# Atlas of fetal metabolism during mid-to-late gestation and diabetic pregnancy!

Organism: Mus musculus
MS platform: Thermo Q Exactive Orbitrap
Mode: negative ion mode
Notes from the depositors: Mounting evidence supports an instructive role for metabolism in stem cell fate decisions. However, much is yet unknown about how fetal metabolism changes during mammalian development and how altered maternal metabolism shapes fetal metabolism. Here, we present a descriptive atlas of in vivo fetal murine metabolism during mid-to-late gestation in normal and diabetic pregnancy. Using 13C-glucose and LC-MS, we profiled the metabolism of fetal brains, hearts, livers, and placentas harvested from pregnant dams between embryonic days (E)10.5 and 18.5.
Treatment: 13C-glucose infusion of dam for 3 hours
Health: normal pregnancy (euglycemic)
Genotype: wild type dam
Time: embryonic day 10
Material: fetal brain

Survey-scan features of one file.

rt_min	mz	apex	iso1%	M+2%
10.73	191.0096	5.6e4	-	-
10.73	113.0140	5.3e4	-	-
10.73	191.0114	4.7e4	-	-
10.73	187.0235	3.1e4	-	-
10.73	296.9993	2.7e4	-	-
10.73	371.9737	2.6e4	-	-
10.73	213.0006	2.4e4	-	-
10.73	212.9883	2.3e4	-	-
10.73	230.9989	2.3e4	-	-
10.73	182.9794	2.0e4	-	-
10.73	191.0072	1.9e4	-	-
10.73	310.9777	1.6e4	-	-
10.73	193.0338	1.2e4	-	-
10.73	125.0230	1.1e4	-	-
10.73	128.0703	9.9e3	-	-
10.79	262.0562	8.4e4	-	-
10.79	209.0082	7.6e4	-	-
10.79	136.0138	2.7e4	-	-
10.79	189.0395	2.7e4	-	-
10.79	293.9966	2.0e4	-	-
10.79	219.0504	1.8e4	-	-
10.79	155.0083	1.8e4	-	-
10.79	610.0887	1.4e4	-	-
10.79	237.0907	1.1e4	-	-
10.79	88.0105	9.6e3	-	-
10.85	183.0274	9.3e4	-	-
10.85	191.0878	6.2e4	-	-
10.85	191.0466	4.7e4	24	26
10.85	190.9481	3.9e4	-	-
10.85	191.0258	3.5e4	-	-
10.85	345.0079	2.8e4	-	-
10.85	341.9978	2.8e4	-	-
10.85	191.0302	2.0e4	-	-
10.85	190.9838	1.9e4	-	-
10.85	157.0130	1.8e4	-	-
10.85	137.0231	9.4e3	-	-
10.91	252.9236	1.0e5	-	-
10.91	338.9878	6.6e4	31	25
10.91	182.9303	4.0e4	-	-
10.91	234.9128	3.9e4	-	-
10.91	402.0100	3.0e4	-	-
10.91	330.9009	2.9e4	-	-
10.91	300.4574	2.8e4	-	-
10.91	189.1236	2.6e4	-	-
10.91	312.8904	2.3e4	-	-
10.91	348.9113	2.3e4	-	-
10.91	264.9746	2.3e4	-	-
10.91	244.0456	1.9e4	-	-
10.91	505.9471	1.9e4	-	-
10.91	525.9247	1.6e4	-	-
10.91	270.9341	1.4e4	-	-
10.91	175.9454	1.4e4	-	-
10.91	217.0347	1.2e4	-	-
10.91	601.9207	1.2e4	-	-
10.91	338.8862	1.0e4	-	-
10.91	253.9231	9.8e3	-	-
10.91	236.9018	9.5e3	-	-
10.96	251.4690	1.4e5	28	-
10.96	183.0032	7.3e4	-	-
10.96	503.9435	7.2e4	-	-
10.96	205.0342	5.9e4	-	-
10.96	484.9856	3.3e4	-	-
10.96	503.9591	3.2e4	-	-
10.96	260.4744	2.9e4	-	-
10.96	486.9925	2.5e4	-	-
10.96	154.9641	2.2e4	-	-
10.96	485.9888	1.8e4	-	-
10.96	252.4680	1.3e4	-	-
10.96	203.0185	1.3e4	-	-
10.96	195.9913	1.3e4	-	-
10.96	521.9554	1.2e4	-	-
10.96	601.9349	1.0e4	-	-
10.96	94.9760	9.6e3	-	-
11.02	131.0812	1.8e5	6	-
11.02	402.0548	7.8e4	-	-
11.02	286.0674	7.5e4	-	-
11.02	139.0135	5.3e4	-	-
11.02	326.0597	4.9e4	-	-
11.02	251.0407	4.0e4	-	-
11.02	139.9975	4.0e4	-	-
11.02	305.0473	3.3e4	-	-
11.02	356.8967	1.9e4	-	-
11.02	189.0721	1.9e4	-	-
11.02	336.8867	1.8e4	-	-
11.02	171.0737	1.6e4	-	-
11.02	205.0499	1.3e4	-	-
11.02	251.0283	1.2e4	-	-
11.02	428.0153	1.2e4	-	-
11.02	273.0230	1.2e4	-	-
11.02	173.0442	1.1e4	-	-
11.02	150.9367	1.1e4	-	-
11.08	182.9381	6.3e4	-	-
11.08	190.9914	3.1e4	-	-
11.08	295.9962	2.0e4	-	-
11.08	424.0368	1.7e4	-	-
11.08	238.8967	1.4e4	-	-
11.08	271.0218	1.2e4	-	-
11.08	227.0699	1.0e4	-	-
11.08	234.9255	1.0e4	-	-
11.08	230.9035	9.9e3	-	-
